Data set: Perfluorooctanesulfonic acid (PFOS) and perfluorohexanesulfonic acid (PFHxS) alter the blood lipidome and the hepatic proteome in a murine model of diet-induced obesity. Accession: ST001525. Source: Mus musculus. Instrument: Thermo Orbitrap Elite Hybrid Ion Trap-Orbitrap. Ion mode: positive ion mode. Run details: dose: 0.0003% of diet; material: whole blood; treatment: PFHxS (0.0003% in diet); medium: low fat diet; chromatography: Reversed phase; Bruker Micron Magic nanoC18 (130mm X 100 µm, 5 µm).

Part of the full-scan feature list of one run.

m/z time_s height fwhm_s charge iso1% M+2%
579.123 1005 7.5e2 32 - - -
521.257 1011 6.0e2 19 - - -
615.139 1015 6.5e2 80 - - -
430.888 1022 1.7e3 24 - - -
758.222 1022 5.4e2 28 - - -
432.885 1023 9.4e2 24 - - -
448.116 1026 1.5e3 67 - - -
668.177 1033 8.6e2 37 - - -
741.195 1034 5.7e2 39 - - -
393.083 1034 5.1e2 51 - - -
389.178 1037 3.2e3 12 1 19 -
413.266 1037 1.3e3 20 1 35 -
428.891 1037 8.6e2 24 - - -
449.114 1037 6.9e2 16 - - -
648.380 1037 6.6e2 19 - - -
356.074 1037 5.5e2 13 - - -
367.196 1039 6.9e2 9 - - -
391.284 1039 6.2e2 18 - - -
539.162 1040 6.3e2 37 - - -
542.121 1042 6.7e2 75 - - -
393.210 1043 8.8e2 17 - - -
491.052 1046 5.8e2 24 - - -
686.200 1049 6.0e2 79 - - -
431.092 1054 5.1e2 24 - - -
385.293 1060 7.3e2 20 - - -
389.178 1077 6.0e2 7 - - -
758.221 1081 5.5e2 25 - - -
490.055 1083 6.9e2 66 - - -
385.293 1084 8.5e2 16 - - -
613.182 1085 7.3e2 25 - - -
581.102 1085 7.0e2 19 - - -
651.145 1090 7.2e2 19 - - -
491.053 1091 5.4e2 34 - - -
692.406 1093 5.7e2 10 - - -
506.086 1094 5.5e2 22 - - -
653.124 1095 5.4e2 7 - - -
393.083 1097 5.9e2 60 - - -
669.173 1097 5.6e2 11 - - -
428.249 1101 1.8e3 12 1 25 -
579.169 1101 7.5e2 18 - - -
449.114 1101 6.4e2 36 - - -
686.200 1101 5.3e2 43 - - -
433.205 1103 1.2e4 11 1 19 -
411.223 1103 4.5e3 11 1 26 -
651.145 1105 6.4e2 30 - - -
434.883 1108 7.0e2 12 - - -
432.885 1110 1.6e3 15 - - -
430.888 1110 1.5e3 15 - - -
428.891 1110 8.9e2 15 - - -
393.210 1112 3.9e3 11 1 23 -
490.055 1112 5.3e2 9 - - -
371.228 1113 3.2e3 9 1 19 -
388.254 1113 2.7e3 11 1 19 -
613.181 1113 6.2e2 18 - - -
653.335 1121 5.5e2 33 - - -
579.124 1128 6.3e2 40 - - -
430.888 1130 2.5e3 7 - - -
432.885 1130 2.4e3 6 - - -
428.891 1130 1.3e3 7 - - -
413.266 1134 1.3e3 85 - - -
407.189 1137 5.8e2 9 - - -
433.204 1142 1.5e3 10 - - -
411.222 1142 8.8e2 12 - - -
741.195 1147 6.2e2 53 - - -
669.174 1154 6.7e2 29 - - -
447.124 1158 8.1e2 24 - - -
601.214 1158 5.8e2 13 - - -
472.275 1159 7.7e3 14 1 24 -
455.249 1161 1.0e4 13 1 22 -
623.196 1161 1.1e3 13 - - -
686.200 1166 6.0e2 17 - - -
596.258 1166 5.8e2 22 - - -
556.263 1167 5.9e2 9 - - -
437.236 1169 7.1e3 9 1 25 -
432.280 1169 5.9e3 9 1 21 -
415.254 1169 4.9e3 9 1 25 -
547.332 1170 5.8e2 15 - - -
741.195 1172 7.0e2 49 - - -
414.270 1172 5.9e2 12 - - -
391.284 1173 8.0e2 24 - - -
569.314 1173 5.3e2 14 - - -
393.297 1175 1.2e3 23 - - -
932.350 1175 7.3e2 21 - - -
920.858 1175 7.0e2 7 - - -
596.154 1175 5.5e2 42 - - -
581.103 1176 6.4e2 68 - - -
416.036 1179 1.1e3 27 - - -
564.075 1183 5.5e2 30 - - -
543.118 1183 5.4e2 29 - - -
653.124 1184 5.7e2 31 - - -
449.114 1187 6.2e2 69 - - -
921.358 1187 5.3e2 10 - - -
451.215 1189 6.8e2 9 - - -
490.055 1190 6.3e2 63 - - -
356.074 1190 5.7e2 14 - - -
477.231 1197 3.2e3 13 1 28 -
455.249 1197 2.1e3 12 - - -
472.275 1197 1.4e3 12 - - -
430.888 1205 1.7e3 14 - - -
432.885 1205 1.4e3 13 - - -
